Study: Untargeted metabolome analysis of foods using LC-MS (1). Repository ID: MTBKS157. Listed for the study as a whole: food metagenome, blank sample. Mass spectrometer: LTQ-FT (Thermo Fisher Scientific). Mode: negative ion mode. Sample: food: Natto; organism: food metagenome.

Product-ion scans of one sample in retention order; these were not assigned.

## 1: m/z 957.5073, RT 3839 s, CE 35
over 10%: [437.4471 457.4505 525.5162 526.5118 597.3986 598.3417 615.4949 616.5032 733.4596 734.5620 795.5089 796.5533 895.5991 896.5679 939.4250 940.5224]
up to 10%: [458.5032 481.2532 633.5453 634.5451 751.5948 777.4221]

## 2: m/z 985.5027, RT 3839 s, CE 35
over 10%: [467.4015 501.2933 576.4380 619.3063 673.4855 687.1528 736.3319 795.6267 854.5745 895.0757 896.8527 900.4597 901.2440 925.4167 941.5934 950.2385 958.7927 965.5288 966.5380 967.4973 970.3657 971.8815]

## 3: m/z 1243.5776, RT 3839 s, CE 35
over 10%: [809.6464 863.4271 871.5170 907.4320 923.4755 925.5140 949.4312 967.5020 977.5602 995.4028 1009.4552 1013.6326 1055.4744 1093.5605 1183.5549 1201.5455]
up to 10%: [719.5322 827.5314 851.5956 881.4121 959.5710 1031.4677]

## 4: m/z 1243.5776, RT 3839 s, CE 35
over 10%: [863.3204 871.4769 907.3540 923.4581 949.6241 967.4324 968.4421 977.5226 995.4828 996.5436 1009.2843 1010.3254 1013.4728 1014.5068 1031.5885 1037.5012 1055.4917 1056.4933 1093.4222 1094.4226 1201.4867 1202.5834]

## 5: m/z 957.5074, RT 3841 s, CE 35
over 10%: [437.5026 457.4012 525.4606 526.4561 597.4103 598.3323 615.4487 733.4966 795.4875 796.4737 895.4837 896.5997 939.4879 940.5502]
up to 10%: [425.4304 438.5004 458.4468 616.5582 633.5023 734.6214 751.5464 777.5128]

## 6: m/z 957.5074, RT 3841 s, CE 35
over 10%: [438.5161 457.4277 458.3943 525.4854 526.4212 527.5078 597.3553 598.3835 599.3658 615.4183 616.4679 617.4423 734.5161 796.5289 797.6296 896.5768 940.4978 941.5356]
up to 10%: [437.4869 752.4551 778.4599 897.5032]

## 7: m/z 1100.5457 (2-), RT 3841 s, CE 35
over 10%: [497.5223 580.1953 754.4237 773.4130 821.9275 855.5569 879.4481 1014.8300 1039.5337 1057.5957 1062.3555 1082.7834 1083.3903 1976.3640]
up to 10%: [804.5728]

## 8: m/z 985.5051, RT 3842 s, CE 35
over 10%: [584.4854 602.4504 688.0734 719.4887 757.2732 840.8170 941.4757 942.4331 955.2086 956.8636 968.2808]
up to 10%: [323.4010 461.4425 558.5599 603.4261 629.3669 654.5476 687.0858 766.7499 885.6014 945.3092 963.9963]

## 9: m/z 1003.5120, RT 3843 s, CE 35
over 10%: [566.6182]

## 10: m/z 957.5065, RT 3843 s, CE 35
over 10%: [438.3325 457.4761 458.5119 525.4573 526.4622 527.5901 597.4058 598.4180 599.5294 615.5257 616.4552 617.5145 734.4714 795.6064 796.5637 797.6027 896.5296 897.5012 940.4839 941.5108]
up to 10%: [437.3890 735.4660]

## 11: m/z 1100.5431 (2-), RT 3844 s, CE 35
over 10%: [687.5598 708.4805 767.1810 818.7860 857.4271 953.6056 1044.1500 1057.4692 1072.4688 1078.9744 1083.6819 1855.7238 1967.9620]
up to 10%: [1939.8275]

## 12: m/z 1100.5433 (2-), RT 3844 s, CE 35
over 10%: [612.4669 671.9509 982.7264 1013.2209 1038.9249 1056.6417 1433.6321 1883.8884 1951.2252 1966.5447 1981.2502 1990.0580]
up to 10%: [774.5686]

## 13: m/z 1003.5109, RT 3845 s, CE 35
over 10%: [401.1186 447.9028 736.4681 834.1145 889.9644]

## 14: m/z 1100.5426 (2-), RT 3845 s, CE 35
over 10%: [570.0118 703.5363 723.3517 755.4528 952.9829 971.5188 972.6891 980.2388 1766.1976 1935.5763]

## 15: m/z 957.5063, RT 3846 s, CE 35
over 10%: [437.4639 438.4568 458.4912 525.4735 526.4832 527.5289 597.3762 598.4122 599.4267 615.4315 616.4741 634.4868 734.4477 796.5457 797.5545 896.5367 897.6403 940.4759 941.4751]
up to 10%: [457.6998 617.5277 795.4581]

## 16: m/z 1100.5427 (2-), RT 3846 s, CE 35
over 10%: [555.3750 668.2867 673.9790 678.6882 740.6808 777.4144 815.6689 872.5310 970.5499 1016.0050 1021.7085 1041.5046 1055.5364 1060.7327 1843.8221 1946.9984 1953.3778 1978.3269 1987.3094 1998.0111 1999.1497]

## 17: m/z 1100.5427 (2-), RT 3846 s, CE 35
over 10%: [577.9927 624.4803 683.3275 706.6458 741.7419 816.7976 844.3719 956.3984 999.6694 1057.2889 1057.9043 1068.4563 1070.6570 1071.8435 1083.0631 1812.1810 1977.0399]
up to 10%: [559.6138 799.5372 892.4298 1000.7806 1928.3348]

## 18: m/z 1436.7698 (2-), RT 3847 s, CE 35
over 10%: [1026.5969 1173.9331 1332.5515 1418.6056 1594.4796 1901.6179 1935.5052]

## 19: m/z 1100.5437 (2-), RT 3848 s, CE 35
over 10%: [1945.0450 1960.8870]
up to 10%: [459.3018 702.6244 762.8479 825.5812 879.9988 884.2338 893.7805 942.5454 1001.0710 1055.6167 1070.2761 1077.3905 1082.3632 1783.6614 1926.5197 1936.9615 1983.7416 1986.2321 1999.5607]

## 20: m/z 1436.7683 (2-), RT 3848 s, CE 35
over 10%: [695.7719 856.6184 919.3463 1234.3882 1393.4021 1399.5297 1401.9164 1408.0659 1419.9293 1786.4125 1981.9670 1984.5082 1993.9495]

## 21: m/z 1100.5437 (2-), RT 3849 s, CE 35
over 10%: [484.3424 602.4381 703.2242 759.6589 825.9341 915.5707 972.7611 1011.5480 1071.2661 1083.5638 1317.9406 1840.2013 1852.2523 1920.7498 1932.4818 1963.2633 1965.8284 1988.5339 1992.9280]
up to 10%: [560.6903 751.6013 1725.5134]

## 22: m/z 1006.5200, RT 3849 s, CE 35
over 10%: [382.8922 386.2546 525.0415 537.4766 540.3774 566.5020 723.9946 724.6828 725.3125 753.6383 776.0275 986.1934]

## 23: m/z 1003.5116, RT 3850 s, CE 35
over 10%: [337.9540 722.4521 898.3182 974.7209]

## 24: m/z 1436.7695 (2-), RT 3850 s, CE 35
over 10%: [915.7557 1260.8508 1349.6541 1615.1942 1906.2478 1944.3925 1969.4532 1996.0590]

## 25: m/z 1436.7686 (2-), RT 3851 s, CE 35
over 10%: [808.3966 963.4907 1021.6404 1206.6719 1253.5759 1956.4208 1968.8597 1999.7645]
up to 10%: [649.4564 871.2490 1174.6873 1272.5195 1392.8490 1419.4171 1880.7186 1994.8842]

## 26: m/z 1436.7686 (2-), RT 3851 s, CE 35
over 10%: [860.1381 1116.8195 1148.9509 1405.3049 1419.4679 1864.5651 1920.1356 1939.2024 1960.9524 1981.8907]

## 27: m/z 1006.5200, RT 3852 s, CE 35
over 10%: [582.5421 620.6631 906.7754]

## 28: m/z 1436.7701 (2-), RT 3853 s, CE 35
over 10%: [1892.4216 1966.1232 1990.4797 1991.5143]

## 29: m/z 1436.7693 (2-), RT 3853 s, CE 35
over 10%: [878.4175 916.8256 1129.7914 1377.4753 1418.6244 1419.5765 1986.5442]
up to 10%: [1393.7338 1961.5450 1977.0914 1980.1487 1995.7362]

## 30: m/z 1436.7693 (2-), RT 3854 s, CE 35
over 10%: [1961.9181]
up to 10%: [1323.6917 1670.0635 1951.2133 1967.7147 1971.9192 1975.4865]

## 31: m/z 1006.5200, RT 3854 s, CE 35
over 10%: [524.3710 716.4877 723.8420 724.6449 740.3734 743.3692 844.6770 985.9501]

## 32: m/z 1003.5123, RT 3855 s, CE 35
over 10%: [361.3314 737.2389 972.9355 985.4968]

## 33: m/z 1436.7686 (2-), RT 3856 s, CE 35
over 10%: [1954.8583 1986.9386]
up to 10%: [886.7163 1069.3384 1418.5626 1975.1882 1993.9280]

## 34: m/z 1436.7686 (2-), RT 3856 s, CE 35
over 10%: [760.4633 804.3158 878.7257 906.4705 958.7732 1077.4657 1177.8773 1364.7828 1401.6653 1407.6096 1410.6451 1419.0657 1419.8099 1438.9794 1475.6216 1898.6923 1913.1649 1937.7030 1965.5507 1969.1887 1972.0026 1989.2522]

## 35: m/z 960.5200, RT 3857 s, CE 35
over 10%: [438.4388 525.4920 526.4401 527.5182 528.4376 598.4376 599.3958 615.6226 616.4020 617.4896 618.6453 635.5060 734.4672 735.4703 753.5687 796.4380 797.4661 798.5452 897.5554 898.5860 941.4929 942.5266]

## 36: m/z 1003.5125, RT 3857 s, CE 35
over 10%: [897.6326]

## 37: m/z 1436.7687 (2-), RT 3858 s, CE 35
over 10%: [573.2941 958.9723 1032.0846 1045.8281 1113.6489 1179.3066 1185.6575 1267.6635 1276.9532 1316.1581 1339.9800 1375.9584 1393.6887 1407.8633 1412.4668 1419.8595 1883.5416 1931.0858 1945.6512 1954.8090 1967.3856 1985.8685]

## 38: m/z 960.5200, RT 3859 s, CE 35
over 10%: [438.5167 457.4031 458.3928 525.4861 526.4774 527.5063 528.5889 597.3505 598.3956 599.4000 615.6176 616.5474 617.4605 735.4986 796.6963 797.5003 798.4600 897.5541 898.6215 941.4993 942.5344]
up to 10%: [896.8297]

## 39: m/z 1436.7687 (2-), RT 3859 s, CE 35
over 10%: [838.3947 902.4270 1128.4368 1174.6459 1178.3804 1262.8823 1332.1611 1376.7017 1394.8033 1411.4891 1418.5809 1420.9255 1746.8165 1766.6622 1888.0507 1915.7396 1925.7892 1927.2883 1941.4855 1974.9449 1981.0238 1986.7701]

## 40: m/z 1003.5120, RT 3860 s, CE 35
over 10%: [941.5420]

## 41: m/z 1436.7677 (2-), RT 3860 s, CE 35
over 10%: [594.4930 784.7115 876.4799 936.8550 957.4624 980.5944 981.6681 1228.2560 1313.1138 1347.7081 1357.8076 1394.1516 1395.2688 1417.9928 1419.2617 1419.8683 1813.1793 1846.6781 1851.4298 1972.9973 1977.9940 1998.1970]

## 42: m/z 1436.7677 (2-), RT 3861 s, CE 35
over 10%: [774.7294 805.3394 982.7628 1103.6971 1249.5110 1407.3440 1411.8817 1419.6085 1420.7781 1421.4791 1821.5018 1992.6383]
up to 10%: [973.6390 980.3313 1004.3962 1010.5145 1176.7651 1266.7493 1396.6355 1901.1747 1924.8693 1987.8933]

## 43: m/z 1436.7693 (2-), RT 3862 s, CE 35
over 10%: [958.5245 976.1562 982.7194 1050.3231 1109.6467 1144.1151 1235.5243 1315.4396 1334.5413 1390.0258 1394.1824 1395.3186 1396.8381 1402.1714 1404.3384 1407.7114 1408.4976 1419.6699 1420.8728 1875.9093 1970.5007 1998.0750]

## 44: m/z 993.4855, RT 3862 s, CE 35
over 10%: [446.2787 459.2009 505.7390 586.4227 604.6103 653.7550 721.0167 734.2783 784.9031 789.7505 849.8853 851.4425 857.5431 895.7446 912.3047 930.6080 949.8345 974.2142 975.5441]
up to 10%: [785.5183 792.4398 848.9548]

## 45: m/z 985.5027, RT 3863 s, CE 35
over 10%: [569.3147 613.4601 640.8271 648.6973 665.5515 670.2498 724.5432 728.3251 734.8174 767.7960 845.6029 871.8838 877.6807 881.6262 887.8320 922.7390 924.1882 940.5392 941.9280 954.1525 966.4841]

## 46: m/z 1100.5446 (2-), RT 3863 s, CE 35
over 10%: [535.5675 553.3978 571.3700 583.4725 669.5045 740.5291 755.6766 777.3248 939.5804 957.7721 1012.0217 1041.4341 1056.7136 1057.7073 1070.2104 1079.7161 1082.6982 1083.6226 1319.6317 1811.9044 1892.2552 1893.5211]

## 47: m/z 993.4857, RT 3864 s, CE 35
over 10%: [700.2947 752.5958 792.9899 852.5879 876.2960 948.9402 949.7322 957.4702 962.4453 974.4519 975.3984]
up to 10%: [652.5711 655.3242 737.6409 817.4900 864.7998 909.8729 911.6807 918.5511 930.5951 963.4473 971.6342]

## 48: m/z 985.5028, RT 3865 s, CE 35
over 10%: [277.0254 441.2766 536.5566 578.4663 614.5247 669.2400 671.4443 743.3324 779.0159 781.5443 812.4161 840.4984 878.4312 889.3031 939.7517 941.3037 941.9041 955.9102 963.1226 966.4170 967.4996]
up to 10%: [869.2574]

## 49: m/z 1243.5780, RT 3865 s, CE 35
over 10%: [719.2709 809.5812 871.5677 907.4594 923.5947 925.6328 949.4399 959.5088 966.9855 967.6047 995.5488 1009.3822 1013.5385 1031.6915 1037.4788 1051.3037 1055.5334 1073.5381 1093.6184 1183.4684 1201.4807 1224.6677]

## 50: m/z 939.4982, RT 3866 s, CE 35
over 10%: [437.4549 465.3930 523.4741 551.6389 595.3973 613.4776 731.4634 877.5701 921.4955]
up to 10%: [425.4100 435.2680 453.2429 477.5070 479.4892 505.5157 569.4861 749.6669 775.5794 793.6172 835.5165 895.5881 908.1003]

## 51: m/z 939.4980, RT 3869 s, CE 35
over 10%: [437.4116 453.3920 465.4301 523.4320 551.5984 595.4421 613.4969 731.5063 793.6079 877.4680 921.4551]
up to 10%: [419.4814 455.4552 477.5456 479.5367 505.5535 506.3688 569.4949 713.4192 749.5610 775.3885 793.0051]

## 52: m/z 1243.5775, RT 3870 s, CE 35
over 10%: [749.4857 863.3916 871.5787 907.6041 923.5582 967.4209 977.5043 995.4636 1009.3456 1013.4875 1031.6108 1055.3108 1093.4214 1201.4536]
up to 10%: [719.5228 809.4509 851.7195 925.5251 949.5103 959.4011 1021.4294 1051.3312]

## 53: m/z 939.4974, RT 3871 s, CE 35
over 10%: [437.4305 453.3968 465.4359 523.4622 551.4686 595.4272 613.5119 731.5104 793.4697 877.5047 921.4979]
up to 10%: [455.5486 463.4813 479.4266 505.5216 506.3398 569.3754 631.4430 713.6316 749.5117 775.6653 895.3900]

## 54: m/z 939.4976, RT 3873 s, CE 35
over 10%: [437.4153 453.4469 455.5059 465.4238 466.5553 505.4703 523.4398 524.5322 551.4921 595.3543 596.3364 613.4993 731.4265 732.5124 793.4990 877.4812 878.4754 921.4714 922.5460]
up to 10%: [456.5326 614.4679 794.5281]

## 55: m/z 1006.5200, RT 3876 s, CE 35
over 10%: [548.1839 549.1588 690.5084 711.3722 733.3962 796.6890 847.5125 858.7452 894.1357 916.9960 921.7493 942.4504 944.6357 945.6523 948.3015 961.6293 962.4503 964.8767 970.4391 976.8058 984.2150 988.6226]

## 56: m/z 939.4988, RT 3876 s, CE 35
over 10%: [453.4338 455.4475 465.4431 466.4550 523.4916 524.5224 595.3933 613.4427 731.4019 732.4687 793.4971 877.4512 878.5571 921.4703 922.5046]
up to 10%: [437.5326 454.4302 505.5134 551.4662 596.3583 614.4498 794.5161]

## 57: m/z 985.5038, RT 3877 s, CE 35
over 10%: [297.0319 533.3383 541.5842 631.1920 657.7160 658.5173 778.0411 786.6080 825.8021 866.3547 889.6544 891.8147 896.9705 925.6226 927.3616 942.6143 943.7153 945.9274 950.8497 957.5084 968.6366 969.5979]

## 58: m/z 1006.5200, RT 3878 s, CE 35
over 10%: [546.4866 566.4260 724.6884 725.6002 752.8643 781.8595 783.3462 805.8362 831.4742 833.9518 844.5629 854.5497 883.1489 892.0675 901.6838 902.4988 961.8459 962.7656 975.6436 976.5934 981.9541 988.5674]

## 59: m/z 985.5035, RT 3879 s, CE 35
over 10%: [486.2641 535.2984 561.7212 627.5909 660.5333 670.6947 706.3493 714.3561 778.2715 799.3884 842.5789 898.7690 899.6927 911.4625 913.6229 942.6957 943.7834 956.6467 957.8815 965.1973 969.0698 969.7263]

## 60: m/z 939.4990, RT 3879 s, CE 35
over 10%: [453.4314 455.4485 465.4175 523.4485 524.4581 595.3226 613.4777 731.4489 793.4689 877.5164 878.5402 921.5403 922.4400]
up to 10%: [454.4131 456.5529 466.5113 551.4805 552.5082 596.4388 614.5607 732.5466 794.5976]

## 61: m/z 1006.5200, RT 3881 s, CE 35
over 10%: [522.7880 546.6307 648.6741 650.6071 724.3898 725.6450 735.0132 814.1566 820.4655 852.5737 865.5656 918.4955 942.1885 944.1372 948.4762 957.5015 961.1738 962.5576 975.5214 976.5681 987.4601 988.6560]

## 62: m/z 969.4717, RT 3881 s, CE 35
over 10%: [345.4248 421.4201 510.5776 515.5670 642.0516 642.9079 655.6281 663.5781 673.6597 678.5268 811.9756 823.3736 840.5836 843.7021 888.7018 907.6600 909.6482 924.7159 925.5314 937.3111 939.6241 951.5756]

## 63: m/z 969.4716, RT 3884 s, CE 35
over 10%: [425.4498 473.4930 485.5107 609.7278 628.5883 642.7382 646.8370 651.6722 652.8625 662.5063 673.5881 675.2158 708.5483 811.8425 881.8737 909.4975 924.4302 925.5837 939.2161 951.4406]
up to 10%: [937.5378 939.9377]
